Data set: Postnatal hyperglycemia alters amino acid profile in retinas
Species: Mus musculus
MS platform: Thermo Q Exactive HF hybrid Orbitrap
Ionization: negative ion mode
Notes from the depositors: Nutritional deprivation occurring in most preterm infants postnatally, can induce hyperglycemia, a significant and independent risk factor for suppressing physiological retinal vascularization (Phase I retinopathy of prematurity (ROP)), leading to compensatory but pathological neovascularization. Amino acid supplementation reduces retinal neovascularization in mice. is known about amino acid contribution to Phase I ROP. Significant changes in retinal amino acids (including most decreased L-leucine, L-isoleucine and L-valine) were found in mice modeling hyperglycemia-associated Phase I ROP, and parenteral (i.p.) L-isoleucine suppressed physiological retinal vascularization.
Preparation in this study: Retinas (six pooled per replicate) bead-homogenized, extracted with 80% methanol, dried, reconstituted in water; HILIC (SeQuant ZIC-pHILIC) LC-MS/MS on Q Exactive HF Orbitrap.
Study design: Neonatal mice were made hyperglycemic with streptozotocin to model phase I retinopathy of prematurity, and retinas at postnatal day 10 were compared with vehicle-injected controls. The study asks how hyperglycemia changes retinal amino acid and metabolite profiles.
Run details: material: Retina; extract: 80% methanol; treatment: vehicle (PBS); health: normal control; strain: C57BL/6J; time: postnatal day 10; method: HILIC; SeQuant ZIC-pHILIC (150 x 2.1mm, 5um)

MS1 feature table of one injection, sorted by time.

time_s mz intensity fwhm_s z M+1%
3 166.0532 1.3e6 6 1 5
3 124.0061 2.6e5 6 - -
3 237.1238 1.9e5 6 - -
8 112.0503 1.5e7 8 1 3
8 102.0547 4.4e6 8 1 3
8 88.0391 2.9e6 8 1 2
8 84.0078 2.2e6 8 1 2
8 130.0860 1.9e6 5 1 6
8 134.0459 1.3e6 8 1 4
8 74.0235 1.3e6 8 - -
8 116.0704 1.1e6 5 1 5
8 164.0705 6.4e5 8 1 8
8 137.1032 4.0e5 5 - -
8 148.0425 2.5e5 8 - -
8 161.0079 1.9e5 5 - -
8 96.9685 1.7e5 12 - -
8 161.0443 1.4e5 6 - -
8 122.0842 1.4e5 8 - -
8 118.0497 1.3e5 8 - -
8 131.0337 1.2e5 5 - -
8 135.0439 1.2e5 9 - -
8 165.0397 1.2e5 12 - -
9 73.0282 1.3e6 9 1 2
9 255.2324 1.2e6 11 1 15
9 87.0439 6.0e5 9 - -
9 80.9639 5.0e5 10 - -
9 179.0550 4.2e5 8 - -
9 283.2638 4.2e5 12 1 17
9 146.0235 2.8e5 8 - -
9 129.0908 2.8e5 11 - -
9 219.1746 1.9e5 15 1 16
9 227.2008 1.2e5 9 - -
10 215.0089 7.7e5 14 1 9
10 162.9589 2.2e5 127 - -
10 93.0001 2.0e5 12 - -
10 93.0333 1.8e5 17 1 7
10 171.0188 1.3e5 9 - -
14 116.9273 2.5e5 15 - -
33 92.0241 6.5e5 147 1 4
33 136.0503 5.4e5 110 1 5
